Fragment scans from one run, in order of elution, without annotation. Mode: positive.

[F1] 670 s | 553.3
282.3 (Intensität 71) 441.2 (Intensität 228) 441.3 (Intensität 89) 497.3 (Intensität 1000) 498.3 (Intensität 348) 499.3 (Intensität 80) 551.4 (Intensität 356) 551.6 (Intensität 92)
553.5 (Intensität 124) 553.6 (Intensität 83)

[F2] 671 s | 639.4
201.1 (Intensität 99) 227.0 (Intensität 130) 243.7 (Intensität 153) 266.0 (Intensität 186) 283.3 (Intensität 119) 365.1 (Intensität 101) 430.9 (Intensität 110) 569.3 (Intensität 119)
592.4 (Intensität 99) 639.4 (Intensität 1000)

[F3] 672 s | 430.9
159.0 (Intensität 157) 226.9 (Intensität 1000) 252.9 (Intensität 105) 272.3 (Intensität 78) 294.9 (Intensität 82) 307.2 (Intensität 74) 362.9 (Intensität 97) 429.2 (Intensität 103)
429.2 (Intensität 92) 429.3 (Intensität 172)

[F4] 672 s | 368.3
101.1 (Intensität 95) 282.3 (Intensität 691) 283.3 (Intensität 202) 284.3 (Intensität 140) 298.3 (Intensität 140) 308.3 (Intensität 268) 326.3 (Intensität 486) 327.3 (Intensität 132)
368.4 (Intensität 1000) 368.4 (Intensität 256)

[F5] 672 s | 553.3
441.2 (Intensität 157) 497.3 (Intensität 1000) 498.3 (Intensität 445) 499.3 (Intensität 165) 508.5 (Intensität 141) 550.6 (Intensität 336) 551.4 (Intensität 475) 551.6 (Intensität 196)
553.3 (Intensität 162) 553.5 (Intensität 293)

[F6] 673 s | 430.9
159.0 (Intensität 181) 184.9 (Intensität 89) 226.9 (Intensität 1000) 229.0 (Intensität 79) 311.3 (Intensität 76) 362.9 (Intensität 110) 362.9 (Intensität 86) 428.2 (Intensität 107)
429.3 (Intensität 73) 429.3 (Intensität 124)

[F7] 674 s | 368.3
153.1 (Intensität 115) 186.5 (Intensität 111) 282.3 (Intensität 919) 283.3 (Intensität 109) 308.3 (Intensität 278) 311.2 (Intensität 99) 320.9 (Intensität 131) 326.3 (Intensität 302)
368.3 (Intensität 1000) 368.4 (Intensität 215)

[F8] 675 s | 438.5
201.5 (Intensität 13) 214.3 (Intensität 14) 242.3 (Intensität 15) 371.2 (Intensität 16) 406.2 (Intensität 14) 430.4 (Intensität 17) 436.7 (Intensität 14) 438.1 (Intensität 20)
438.2 (Intensität 49) 438.5 (Intensität 1000)

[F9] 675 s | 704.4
159.0 (Intensität 501) 226.9 (Intensität 740) 289.1 (Intensität 531) 345.2 (Intensität 440) 362.9 (Intensität 562) 402.2 (Intensität 237) 430.9 (Intensität 968) 498.9 (Intensität 282)
701.4 (Intensität 248) 704.4 (Intensität 1000)

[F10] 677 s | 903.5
159.0 (Intensität 253) 227.0 (Intensität 1000) 362.9 (Intensität 358) 430.9 (Intensität 193) 566.9 (Intensität 213) 626.3 (Intensität 167) 634.9 (Intensität 314) 702.9 (Intensität 325)
770.8 (Intensität 187) 903.6 (Intensität 708)

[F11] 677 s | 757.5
159.0 (Intensität 71) 656.3 (Intensität 54) 696.4 (Intensität 52) 711.4 (Intensität 128) 712.4 (Intensität 1000) 713.4 (Intensität 519) 714.4 (Intensität 116) 755.5 (Intensität 101)
755.5 (Intensität 54) 757.5 (Intensität 127)

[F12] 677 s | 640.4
225.2 (Intensität 224) 227.0 (Intensität 205) 262.1 (Intensität 240) 288.1 (Intensität 224) 310.9 (Intensität 216) 404.9 (Intensität 291) 565.5 (Intensität 209) 570.3 (Intensität 201)
638.7 (Intensität 224) 640.4 (Intensität 1000)

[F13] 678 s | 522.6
270.3 (Intensität 23) 520.6 (Intensität 10) 522.6 (Intensität 1000)

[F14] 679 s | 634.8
159.0 (Intensität 604) 226.9 (Intensität 1000) 282.3 (Intensität 157) 294.9 (Intensität 148) 362.9 (Intensität 887) 430.9 (Intensität 412) 498.9 (Intensität 205) 569.3 (Intensität 168)
632.1 (Intensität 218) 633.1 (Intensität 152)

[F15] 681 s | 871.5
227.0 (Intensität 352) 498.9 (Intensität 179) 533.3 (Intensität 550) 534.3 (Intensität 229) 566.9 (Intensität 307) 592.3 (Intensität 427) 593.3 (Intensität 947) 594.3 (Intensität 345)
634.9 (Intensität 188) 871.6 (Intensität 1000)

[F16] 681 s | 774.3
159.0 (Intensität 185) 161.1 (Intensität 176) 227.0 (Intensität 704) 430.9 (Intensität 191) 473.1 (Intensität 249) 498.9 (Intensität 298) 634.9 (Intensität 177) 771.5 (Intensität 1000)
772.5 (Intensität 179) 774.4 (Intensität 249)

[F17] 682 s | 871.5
227.0 (Intensität 412) 362.9 (Intensität 188) 430.9 (Intensität 158) 498.9 (Intensität 149) 533.3 (Intensität 391) 534.3 (Intensität 234) 592.3 (Intensität 653) 593.3 (Intensität 1000)
594.3 (Intensität 424) 871.6 (Intensität 769)

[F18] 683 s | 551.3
199.1 (Intensität 114) 297.9 (Intensität 120) 464.5 (Intensität 125) 481.3 (Intensität 195) 508.5 (Intensität 395) 509.5 (Intensität 155) 548.6 (Intensität 172) 549.6 (Intensität 174)
551.4 (Intensität 1000) 551.6 (Intensität 206)

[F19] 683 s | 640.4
282.3 (Intensität 296) 283.3 (Intensität 437) 366.9 (Intensität 296) 401.9 (Intensität 286) 569.3 (Intensität 393) 635.1 (Intensität 277) 638.2 (Intensität 398) 638.6 (Intensität 384)
640.4 (Intensität 1000) 640.6 (Intensität 432)

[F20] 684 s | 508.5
226.9 (Intensität 44) 256.3 (Intensität 75) 257.3 (Intensität 23) 284.3 (Intensität 28) 469.3 (Intensität 30) 506.5 (Intensität 25) 508.3 (Intensität 35) 508.3 (Intensität 39)
508.6 (Intensität 1000) 508.6 (Intensität 940)

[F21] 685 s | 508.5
226.9 (Intensität 27) 256.2 (Intensität 54) 284.2 (Intensität 66) 371.1 (Intensität 33) 437.1 (Intensität 24) 441.2 (Intensität 23) 506.4 (Intensität 28) 508.2 (Intensität 41)
508.4 (Intensität 1000) 508.4 (Intensität 833)

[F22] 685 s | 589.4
151.0 (Intensität 157) 167.1 (Intensität 88) 252.8 (Intensität 93) 389.1 (Intensität 1000) 390.1 (Intensität 322) 391.1 (Intensität 103) 417.1 (Intensität 82) 474.1 (Intensität 289)
475.1 (Intensität 212) 589.2 (Intensität 174)

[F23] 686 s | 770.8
158.9 (Intensität 474) 226.9 (Intensität 1000) 362.8 (Intensität 315) 416.9 (Intensität 150) 430.8 (Intensität 434) 431.8 (Intensität 211) 472.9 (Intensität 141) 498.8 (Intensität 412)
566.7 (Intensität 372) 634.7 (Intensität 152)

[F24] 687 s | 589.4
151.0 (Intensität 215) 226.8 (Intensität 89) 389.0 (Intensität 1000) 390.0 (Intensität 280) 391.0 (Intensität 91) 474.0 (Intensität 384) 475.0 (Intensität 114) 525.0 (Intensität 81)
587.2 (Intensität 95) 589.0 (Intensität 279)

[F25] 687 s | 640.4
129.9 (Intensität 173) 133.0 (Intensität 170) 136.0 (Intensität 282) 226.8 (Intensität 244) 569.0 (Intensität 183) 597.2 (Intensität 183) 598.5 (Intensität 180) 638.2 (Intensität 195)
640.1 (Intensität 1000) 640.6 (Intensität 346)

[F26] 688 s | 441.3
226.8 (Intensität 66) 265.8 (Intensität 70) 371.0 (Intensität 98) 438.0 (Intensität 146) 438.3 (Intensität 1000) 439.0 (Intensität 55) 439.3 (Intensität 571) 441.0 (Intensität 66)
441.0 (Intensität 794) 441.5 (Intensität 282)

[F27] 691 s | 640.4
91.5 (Intensität 227) 158.9 (Intensität 232) 226.9 (Intensität 259) 230.1 (Intensität 218) 311.2 (Intensität 268) 325.0 (Intensität 218) 569.2 (Intensität 523) 638.4 (Intensität 338)
640.2 (Intensität 1000) 640.8 (Intensität 519)

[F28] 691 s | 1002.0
130.0 (Intensität 99) 158.9 (Intensität 143) 362.8 (Intensität 155) 494.4 (Intensität 1000) 495.4 (Intensität 413) 496.4 (Intensität 112) 497.4 (Intensität 99) 522.4 (Intensität 201)
566.7 (Intensität 100) 881.0 (Intensität 99)

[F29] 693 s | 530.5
159.0 (Intensität 18) 227.0 (Intensität 107) 317.1 (Intensität 10) 362.9 (Intensität 10) 430.9 (Intensität 13) 527.4 (Intensität 10) 528.5 (Intensität 12) 530.3 (Intensität 10)
530.5 (Intensität 1000) 530.8 (Intensität 17)

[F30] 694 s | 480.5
228.2 (Intensität 24) 229.2 (Intensität 18) 256.3 (Intensität 60) 257.3 (Intensität 14) 284.3 (Intensität 15) 438.5 (Intensität 19) 441.3 (Intensität 15) 442.3 (Intensität 17)
480.5 (Intensität 1000) 480.6 (Intensität 17)

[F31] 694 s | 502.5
161.0 (Intensität 54) 184.9 (Intensität 66) 227.0 (Intensität 272) 320.9 (Intensität 119) 362.9 (Intensität 51) 470.3 (Intensität 54) 496.3 (Intensität 61) 500.5 (Intensität 111)
502.5 (Intensität 1000) 502.8 (Intensität 52)

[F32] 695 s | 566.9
159.0 (Intensität 279) 227.0 (Intensität 1000) 282.3 (Intensität 156) 294.9 (Intensität 151) 362.9 (Intensität 570) 430.9 (Intensität 322) 510.5 (Intensität 130) 530.5 (Intensität 122)
565.4 (Intensität 146) 566.9 (Intensität 108)

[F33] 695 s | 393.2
159.0 (Intensität 101) 161.0 (Intensität 69) 192.8 (Intensität 65) 226.3 (Intensität 68) 227.0 (Intensität 130) 259.1 (Intensität 71) 310.4 (Intensität 73) 320.4 (Intensität 61)
334.8 (Intensität 69) 393.2 (Intensität 1000)

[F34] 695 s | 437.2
159.0 (Intensität 63) 184.9 (Intensität 106) 252.3 (Intensität 77) 253.9 (Intensität 69) 320.9 (Intensität 137) 329.3 (Intensität 67) 329.7 (Intensität 63) 434.7 (Intensität 66)
435.4 (Intensität 66) 437.2 (Intensität 1000)

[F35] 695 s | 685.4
227.0 (Intensität 316) 344.0 (Intensität 122) 362.9 (Intensität 189) 476.8 (Intensität 122) 522.6 (Intensität 182) 682.4 (Intensität 159) 683.4 (Intensität 1000) 683.7 (Intensität 155)
685.4 (Intensität 956) 685.5 (Intensität 155)

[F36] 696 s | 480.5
95.1 (Intensität 8) 227.0 (Intensität 14) 228.2 (Intensität 15) 256.3 (Intensität 38) 257.3 (Intensität 19) 284.3 (Intensität 10) 413.3 (Intensität 13) 441.3 (Intensität 34)
480.4 (Intensität 14) 480.5 (Intensität 1000)

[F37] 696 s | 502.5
184.9 (Intensität 95) 227.0 (Intensität 87) 294.9 (Intensität 61) 301.2 (Intensität 64) 362.9 (Intensität 125) 437.2 (Intensität 77) 457.3 (Intensität 72) 500.5 (Intensität 213)
502.3 (Intensität 64) 502.5 (Intensität 1000)

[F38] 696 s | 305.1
122.6 (Intensität 47) 130.0 (Intensität 52) 223.1 (Intensität 49) 231.1 (Intensität 48) 303.1 (Intensität 194) 303.2 (Intensität 45) 305.1 (Intensität 58) 305.2 (Intensität 1000)
305.2 (Intensität 47) 305.3 (Intensität 55)

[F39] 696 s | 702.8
159.0 (Intensität 523) 189.2 (Intensität 127) 227.0 (Intensität 1000) 294.9 (Intensität 172) 362.9 (Intensität 294) 430.9 (Intensität 837) 498.9 (Intensität 189) 499.9 (Intensität 124)
566.9 (Intensität 204) 699.0 (Intensität 178)

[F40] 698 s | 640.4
159.0 (Intensität 226) 227.0 (Intensität 457) 283.3 (Intensität 235) 305.0 (Intensität 222) 469.9 (Intensität 362) 520.6 (Intensität 321) 553.3 (Intensität 276) 637.4 (Intensität 226)
638.7 (Intensität 299) 640.4 (Intensität 1000)

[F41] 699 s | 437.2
137.1 (Intensität 108) 144.1 (Intensität 112) 299.0 (Intensität 108) 320.9 (Intensität 144) 339.4 (Intensität 104) 352.0 (Intensität 118) 371.2 (Intensität 135) 435.3 (Intensität 133)
437.1 (Intensität 108) 437.2 (Intensität 1000)

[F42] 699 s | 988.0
226.9 (Intensität 302) 362.9 (Intensität 164) 430.9 (Intensität 213) 480.5 (Intensität 960) 481.5 (Intensität 429) 482.5 (Intensität 156) 498.9 (Intensität 150) 508.5 (Intensität 1000)
509.6 (Intensität 300) 523.6 (Intensität 170)

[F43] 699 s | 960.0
227.0 (Intensität 289) 362.9 (Intensität 128) 430.9 (Intensität 67) 452.5 (Intensität 81) 455.3 (Intensität 73) 480.5 (Intensität 1000) 481.5 (Intensität 277) 482.5 (Intensität 144)
522.6 (Intensität 99) 817.3 (Intensität 67)

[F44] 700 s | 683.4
176.9 (Intensität 124) 178.1 (Intensität 133) 227.0 (Intensität 144) 227.0 (Intensität 317) 403.2 (Intensität 109) 670.5 (Intensität 107) 677.5 (Intensität 116) 681.4 (Intensität 120)
683.3 (Intensität 144) 683.4 (Intensität 1000)

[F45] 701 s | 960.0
227.0 (Intensität 141) 294.9 (Intensität 82) 430.9 (Intensität 75) 452.5 (Intensität 57) 480.3 (Intensität 59) 480.5 (Intensität 1000) 481.5 (Intensität 587) 482.5 (Intensität 81)
522.7 (Intensität 56) 811.8 (Intensität 62)

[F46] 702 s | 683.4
227.0 (Intensität 145) 258.3 (Intensität 63) 324.3 (Intensität 68) 362.9 (Intensität 80) 419.2 (Intensität 70) 566.9 (Intensität 68) 614.3 (Intensität 70) 681.3 (Intensität 67)
681.4 (Intensität 141) 683.4 (Intensität 1000)

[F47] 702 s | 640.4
63.3 (Intensität 248) 134.1 (Intensität 257) 159.0 (Intensität 319) 227.0 (Intensität 597) 283.3 (Intensität 226) 285.3 (Intensität 226) 569.3 (Intensität 230) 571.3 (Intensität 319)
614.1 (Intensität 266) 640.4 (Intensität 1000)

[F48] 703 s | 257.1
82.3 (Intensität 88) 92.5 (Intensität 88) 188.1 (Intensität 93) 191.1 (Intensität 80) 239.2 (Intensität 85) 255.1 (Intensität 87) 255.2 (Intensität 127) 257.1 (Intensität 1000)
257.1 (Intensität 237) 257.2 (Intensität 95)

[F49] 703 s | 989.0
226.9 (Intensität 300) 356.2 (Intensität 141) 379.9 (Intensität 185) 480.5 (Intensität 892) 481.5 (Intensität 619) 498.9 (Intensität 150) 508.5 (Intensität 1000) 509.6 (Intensität 304)
510.6 (Intensität 183) 985.0 (Intensität 156)

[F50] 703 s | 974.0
159.0 (Intensität 97) 227.0 (Intensität 243) 228.0 (Intensität 70) 362.9 (Intensität 81) 430.9 (Intensität 219) 494.6 (Intensität 1000) 495.6 (Intensität 437) 496.6 (Intensität 111)
702.9 (Intensität 92) 770.9 (Intensität 76)

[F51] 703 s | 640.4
122.1 (Intensität 398) 227.0 (Intensität 516) 336.9 (Intensität 328) 430.9 (Intensität 435) 515.3 (Intensität 344) 621.7 (Intensität 323) 637.4 (Intensität 323) 638.5 (Intensität 473)
640.4 (Intensität 1000) 640.6 (Intensität 473)

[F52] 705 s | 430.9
159.0 (Intensität 195) 227.0 (Intensität 1000) 228.0 (Intensität 62) 320.9 (Intensität 41) 362.9 (Intensität 81) 416.3 (Intensität 43) 428.2 (Intensität 53) 428.3 (Intensität 50)
429.3 (Intensität 89) 429.3 (Intensität 130)

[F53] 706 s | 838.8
159.0 (Intensität 280) 226.9 (Intensität 1000) 228.0 (Intensität 180) 266.0 (Intensität 124) 362.9 (Intensität 120) 431.9 (Intensität 163) 566.9 (Intensität 161) 634.9 (Intensität 140)
702.9 (Intensität 194) 770.8 (Intensität 153)

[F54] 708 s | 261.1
129.1 (Intensität 19) 129.8 (Intensität 22) 180.0 (Intensität 22) 259.1 (Intensität 46) 259.1 (Intensität 61) 259.3 (Intensität 33) 260.9 (Intensität 20) 261.0 (Intensität 20)
261.0 (Intensität 20) 261.1 (Intensität 1000)

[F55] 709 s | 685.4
159.0 (Intensität 13) 227.0 (Intensität 16) 362.9 (Intensität 16) 522.6 (Intensität 11) 566.9 (Intensität 11) 664.5 (Intensität 10) 683.4 (Intensität 133) 685.3 (Intensität 11)
685.4 (Intensität 1000) 685.7 (Intensität 12)

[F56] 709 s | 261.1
177.1 (Intensität 52) 187.1 (Intensität 62) 215.1 (Intensität 54) 217.1 (Intensität 52) 219.1 (Intensität 54) 259.1 (Intensität 59) 259.1 (Intensität 102) 259.3 (Intensität 69)
261.1 (Intensität 1000) 261.2 (Intensität 54)

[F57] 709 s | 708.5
439.2 (Intensität 234) 495.3 (Intensität 1000) 496.3 (Intensität 343) 551.3 (Intensität 456) 552.3 (Intensität 151) 607.4 (Intensität 160) 663.4 (Intensität 688) 664.5 (Intensität 238)
665.5 (Intensität 130) 708.5 (Intensität 730)

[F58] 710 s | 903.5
226.9 (Intensität 1000) 245.1 (Intensität 143) 362.9 (Intensität 214) 430.9 (Intensität 130) 498.9 (Intensität 128) 549.2 (Intensität 156) 609.2 (Intensität 225) 627.2 (Intensität 168)
634.9 (Intensität 311) 903.6 (Intensität 388)

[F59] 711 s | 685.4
227.0 (Intensität 5) 664.5 (Intensität 6) 665.5 (Intensität 7) 683.4 (Intensität 40) 685.4 (Intensität 1000)

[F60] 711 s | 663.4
362.9 (Intensität 220) 430.9 (Intensität 315) 439.2 (Intensität 485) 440.2 (Intensität 180) 495.3 (Intensität 671) 496.3 (Intensität 182) 551.3 (Intensität 245) 607.4 (Intensität 188)
660.4 (Intensität 148) 663.5 (Intensität 1000)

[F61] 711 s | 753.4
227.0 (Intensität 229) 551.3 (Intensität 84) 685.4 (Intensität 1000) 686.4 (Intensität 293) 687.4 (Intensität 95) 709.4 (Intensität 81) 710.4 (Intensität 117) 711.4 (Intensität 165)
753.4 (Intensität 127) 753.5 (Intensität 80)

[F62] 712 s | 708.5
439.2 (Intensität 332) 440.2 (Intensität 93) 495.3 (Intensität 1000) 496.3 (Intensität 302) 551.3 (Intensität 471) 552.3 (Intensität 228) 607.4 (Intensität 194) 663.5 (Intensität 680)
664.5 (Intensität 306) 708.5 (Intensität 686)

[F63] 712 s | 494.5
159.0 (Intensität 12) 179.9 (Intensität 7) 227.0 (Intensität 38) 242.3 (Intensität 28) 270.3 (Intensität 33) 271.3 (Intensität 9) 455.3 (Intensität 7) 459.7 (Intensität 8)
463.8 (Intensität 7) 494.6 (Intensität 1000)

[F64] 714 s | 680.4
439.3 (Intensität 264) 440.3 (Intensität 106) 495.4 (Intensität 754) 496.4 (Intensität 516) 497.4 (Intensität 96) 551.5 (Intensität 278) 552.5 (Intensität 147) 663.6 (Intensität 1000)
664.6 (Intensität 562) 665.6 (Intensität 103)

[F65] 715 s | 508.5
227.0 (Intensität 37) 439.3 (Intensität 39) 441.4 (Intensität 43) 466.6 (Intensität 78) 467.6 (Intensität 47) 505.6 (Intensität 39) 506.7 (Intensität 61) 506.7 (Intensität 40)
508.5 (Intensität 87) 508.7 (Intensität 1000)

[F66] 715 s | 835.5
159.0 (Intensität 121) 173.1 (Intensität 1000) 175.2 (Intensität 172) 227.0 (Intensität 521) 363.0 (Intensität 136) 431.0 (Intensität 112) 567.0 (Intensität 176) 635.0 (Intensität 135)
703.0 (Intensität 189) 771.0 (Intensität 160)

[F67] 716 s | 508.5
227.0 (Intensität 49) 256.3 (Intensität 71) 371.2 (Intensität 48) 437.2 (Intensität 65) 438.2 (Intensität 36) 466.5 (Intensität 116) 505.5 (Intensität 50) 508.3 (Intensität 102)
508.5 (Intensität 1000) 508.8 (Intensität 34)

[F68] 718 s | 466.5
214.2 (Intensität 90) 227.0 (Intensität 108) 242.2 (Intensität 93) 266.0 (Intensität 83) 270.3 (Intensität 104) 271.3 (Intensität 89) 463.3 (Intensität 226) 463.8 (Intensität 107)
464.5 (Intensität 152) 466.5 (Intensität 1000)

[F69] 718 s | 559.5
216.9 (Intensität 299) 226.9 (Intensität 181) 362.9 (Intensität 131) 435.2 (Intensität 124) 556.9 (Intensität 140) 557.5 (Intensität 148) 559.3 (Intensität 127) 559.4 (Intensität 127)
559.4 (Intensität 120) 559.5 (Intensität 1000)

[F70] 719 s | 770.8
108.1 (Intensität 414) 130.0 (Intensität 124) 159.0 (Intensität 187) 227.0 (Intensität 1000) 362.9 (Intensität 309) 430.9 (Intensität 421) 498.9 (Intensität 931) 566.9 (Intensität 503)
634.9 (Intensität 561) 770.9 (Intensität 117)

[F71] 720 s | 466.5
88.8 (Intensität 112) 130.0 (Intensität 140) 214.2 (Intensität 128) 227.0 (Intensität 120) 242.2 (Intensität 196) 266.0 (Intensität 127) 463.3 (Intensität 161) 463.8 (Intensität 135)
464.3 (Intensität 120) 466.5 (Intensität 1000)

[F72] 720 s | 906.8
227.0 (Intensität 1000) 362.9 (Intensität 220) 430.9 (Intensität 230) 498.9 (Intensität 127) 566.9 (Intensität 156) 634.9 (Intensität 250) 702.9 (Intensität 212) 770.9 (Intensität 218)
903.6 (Intensität 241) 904.6 (Intensität 292)

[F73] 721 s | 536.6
227.0 (Intensität 141) 266.0 (Intensität 80) 282.3 (Intensität 65) 284.3 (Intensität 257) 492.5 (Intensität 73) 494.5 (Intensität 205) 495.5 (Intensität 76) 533.3 (Intensität 59)
534.6 (Intensität 74) 536.6 (Intensität 1000)

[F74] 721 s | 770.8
159.0 (Intensität 340) 227.0 (Intensität 1000) 228.0 (Intensität 179) 362.9 (Intensität 272) 430.9 (Intensität 513) 498.9 (Intensität 359) 522.6 (Intensität 133) 566.9 (Intensität 363)
567.9 (Intensität 177) 634.9 (Intensität 215)

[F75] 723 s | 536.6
266.0 (Intensität 79) 270.3 (Intensität 65) 284.3 (Intensität 221) 285.3 (Intensität 130) 469.3 (Intensität 76) 492.6 (Intensität 93) 494.5 (Intensität 178) 534.3 (Intensität 82)
534.6 (Intensität 70) 536.6 (Intensität 1000)

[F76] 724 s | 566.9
159.0 (Intensität 329) 227.0 (Intensität 635) 254.3 (Intensität 106) 294.9 (Intensität 440) 362.9 (Intensität 1000) 430.9 (Intensität 663) 522.6 (Intensität 228) 564.6 (Intensität 236)
565.3 (Intensität 104) 566.6 (Intensität 229)

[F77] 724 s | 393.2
159.0 (Intensität 95) 189.0 (Intensität 64) 192.0 (Intensität 73) 216.9 (Intensität 59) 227.0 (Intensität 120) 231.0 (Intensität 61) 344.8 (Intensität 62) 362.2 (Intensität 61)
391.2 (Intensität 79) 393.2 (Intensität 1000)

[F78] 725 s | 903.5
227.0 (Intensität 1000) 362.9 (Intensität 573) 430.9 (Intensität 260) 498.9 (Intensität 221) 566.9 (Intensität 273) 634.9 (Intensität 284) 702.9 (Intensität 171) 770.9 (Intensität 243)
838.8 (Intensität 152) 903.6 (Intensität 388)

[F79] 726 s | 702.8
159.0 (Intensität 473) 227.0 (Intensität 679) 294.9 (Intensität 144) 362.9 (Intensität 388) 364.0 (Intensität 116) 430.9 (Intensität 1000) 432.9 (Intensität 126) 439.2 (Intensität 137)
498.9 (Intensität 173) 566.9 (Intensität 319)

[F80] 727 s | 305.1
46.2 (Intensität 61) 94.4 (Intensität 52) 193.1 (Intensität 75) 241.1 (Intensität 68) 263.1 (Intensität 60) 303.1 (Intensität 175) 303.1 (Intensität 37) 305.2 (Intensität 1000)
305.2 (Intensität 38)

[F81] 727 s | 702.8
159.0 (Intensität 319) 161.0 (Intensität 109) 226.9 (Intensität 1000) 294.9 (Intensität 242) 362.9 (Intensität 211) 430.9 (Intensität 866) 431.9 (Intensität 114) 498.9 (Intensität 205)
499.9 (Intensität 102) 699.4 (Intensität 109)

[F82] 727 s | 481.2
133.1 (Intensität 103) 252.6 (Intensität 98) 266.3 (Intensität 89) 364.1 (Intensität 127) 411.2 (Intensität 96) 413.3 (Intensität 98) 441.3 (Intensität 125) 479.3 (Intensität 93)
481.3 (Intensität 1000) 481.6 (Intensität 201)

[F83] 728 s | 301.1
100.1 (Intensität 101) 139.6 (Intensität 94) 184.9 (Intensität 79) 240.2 (Intensität 90) 261.0 (Intensität 79) 282.2 (Intensität 88) 299.2 (Intensität 90) 301.1 (Intensität 109)
301.1 (Intensität 1000)

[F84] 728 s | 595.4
159.0 (Intensität 155) 217.1 (Intensität 111) 226.9 (Intensität 200) 254.3 (Intensität 141) 362.9 (Intensität 176) 492.5 (Intensität 143) 592.5 (Intensität 103) 592.6 (Intensität 111)
595.4 (Intensität 1000) 595.5 (Intensität 139)

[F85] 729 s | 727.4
159.0 (Intensität 117) 214.1 (Intensität 99) 227.0 (Intensität 106) 658.4 (Intensität 97) 685.4 (Intensität 1000) 685.9 (Intensität 100) 686.4 (Intensität 465) 687.5 (Intensität 180)
727.5 (Intensität 905) 727.6 (Intensität 100)

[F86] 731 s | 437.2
164.9 (Intensität 52) 202.1 (Intensität 63) 242.6 (Intensität 56) 250.2 (Intensität 74) 301.2 (Intensität 64) 321.1 (Intensität 67) 372.2 (Intensität 57) 434.3 (Intensität 54)
435.3 (Intensität 82) 437.2 (Intensität 1000)

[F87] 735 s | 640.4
159.0 (Intensität 396) 266.0 (Intensität 277) 283.1 (Intensität 258) 371.2 (Intensität 346) 569.3 (Intensität 544) 570.3 (Intensität 355) 607.4 (Intensität 369) 638.6 (Intensität 272)
638.7 (Intensität 318) 640.4 (Intensität 1000)

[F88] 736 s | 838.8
159.0 (Intensität 225) 227.0 (Intensität 1000) 294.9 (Intensität 197) 362.9 (Intensität 196) 430.9 (Intensität 315) 498.9 (Intensität 147) 566.9 (Intensität 187) 702.9 (Intensität 406)
771.8 (Intensität 128) 838.5 (Intensität 147)

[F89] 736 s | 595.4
227.0 (Intensität 193) 254.3 (Intensität 107) 362.9 (Intensität 147) 525.3 (Intensität 151) 525.3 (Intensität 107) 558.6 (Intensität 128) 592.6 (Intensität 117) 593.4 (Intensität 184)
595.4 (Intensität 1000) 595.5 (Intensität 109)

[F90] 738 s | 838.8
159.0 (Intensität 103) 227.0 (Intensität 1000) 362.9 (Intensität 235) 430.9 (Intensität 311) 523.5 (Intensität 96) 566.9 (Intensität 410) 634.9 (Intensität 177) 702.9 (Intensität 299)
704.9 (Intensität 96) 838.8 (Intensität 103)

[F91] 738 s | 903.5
159.0 (Intensität 165) 227.0 (Intensität 1000) 293.0 (Intensität 101) 294.9 (Intensität 125) 362.9 (Intensität 201) 430.9 (Intensität 115) 702.9 (Intensität 116) 770.9 (Intensität 276)
838.8 (Intensität 173) 903.6 (Intensität 188)

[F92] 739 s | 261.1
45.6 (Intensität 50) 55.7 (Intensität 42) 123.0 (Intensität 42) 193.0 (Intensität 43) 227.8 (Intensität 41) 259.0 (Intensität 42) 259.1 (Intensität 94) 259.3 (Intensität 72)
261.1 (Intensität 1000) 261.2 (Intensität 43)

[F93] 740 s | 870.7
147.3 (Intensität 111) 159.0 (Intensität 184) 210.2 (Intensität 138) 227.0 (Intensität 1000) 362.9 (Intensität 193) 566.9 (Intensität 176) 567.9 (Intensität 107) 593.3 (Intensität 132)
702.9 (Intensität 211) 870.6 (Intensität 134)

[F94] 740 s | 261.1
56.2 (Intensität 51) 147.7 (Intensität 61) 167.1 (Intensität 47) 252.8 (Intensität 63) 259.1 (Intensität 95) 259.1 (Intensität 124) 259.1 (Intensität 45) 259.2 (Intensität 57)
261.1 (Intensität 1000) 261.2 (Intensität 51)

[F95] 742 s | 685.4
227.0 (Intensität 126) 303.2 (Intensität 82) 422.3 (Intensität 82) 430.9 (Intensität 96) 625.1 (Intensität 86) 681.4 (Intensität 86) 682.4 (Intensität 88) 683.4 (Intensität 1000)
685.4 (Intensität 716) 685.6 (Intensität 102)

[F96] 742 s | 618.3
315.1 (Intensität 1000) 316.1 (Intensität 304) 317.1 (Intensität 638) 333.1 (Intensität 942) 521.2 (Intensität 1000) 522.2 (Intensität 388) 523.2 (Intensität 676) 577.3 (Intensität 732)
578.3 (Intensität 362) 579.3 (Intensität 514)

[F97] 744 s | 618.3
315.1 (Intensität 1000) 316.1 (Intensität 185) 317.1 (Intensität 516) 333.1 (Intensität 502) 521.2 (Intensität 722) 522.2 (Intensität 180) 523.2 (Intensität 413) 577.3 (Intensität 661)
578.3 (Intensität 469) 579.3 (Intensität 348)

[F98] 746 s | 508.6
304.9 (Intensität 87) 421.2 (Intensität 78) 438.2 (Intensität 111) 441.3 (Intensität 95) 464.5 (Intensität 112) 474.3 (Intensität 89) 479.3 (Intensität 81) 506.5 (Intensität 116)
508.3 (Intensität 128) 508.6 (Intensität 1000)

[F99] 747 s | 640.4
200.1 (Intensität 235) 226.9 (Intensität 1000) 243.1 (Intensität 243) 301.0 (Intensität 243) 362.9 (Intensität 255) 526.3 (Intensität 235) 569.3 (Intensität 494) 638.7 (Intensität 251)
640.4 (Intensität 926) 640.5 (Intensität 300)

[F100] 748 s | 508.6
155.1 (Intensität 55) 160.0 (Intensität 53) 254.3 (Intensität 54) 362.2 (Intensität 61) 437.2 (Intensität 74) 438.3 (Intensität 55) 506.5 (Intensität 79) 508.3 (Intensität 121)
508.6 (Intensität 1000) 508.8 (Intensität 58)

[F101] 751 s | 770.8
159.0 (Intensität 160) 226.9 (Intensität 1000) 362.9 (Intensität 477) 430.9 (Intensität 690) 498.9 (Intensität 733) 499.9 (Intensität 111) 566.9 (Intensität 485) 634.8 (Intensität 257)
702.8 (Intensität 153) 770.8 (Intensität 98)

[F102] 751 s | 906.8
159.0 (Intensität 241) 226.9 (Intensität 1000) 294.9 (Intensität 213) 362.9 (Intensität 580) 430.9 (Intensität 372) 498.9 (Intensität 208) 634.8 (Intensität 254) 702.8 (Intensität 297)
770.8 (Intensität 308) 903.5 (Intensität 249)

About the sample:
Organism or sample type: Cyanobacteria
MS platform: maXis
Preparation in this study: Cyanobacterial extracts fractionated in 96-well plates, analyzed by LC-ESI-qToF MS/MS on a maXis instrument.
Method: LC-ESI-qToF MS/MS, maXis
Data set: Cyanobacteria
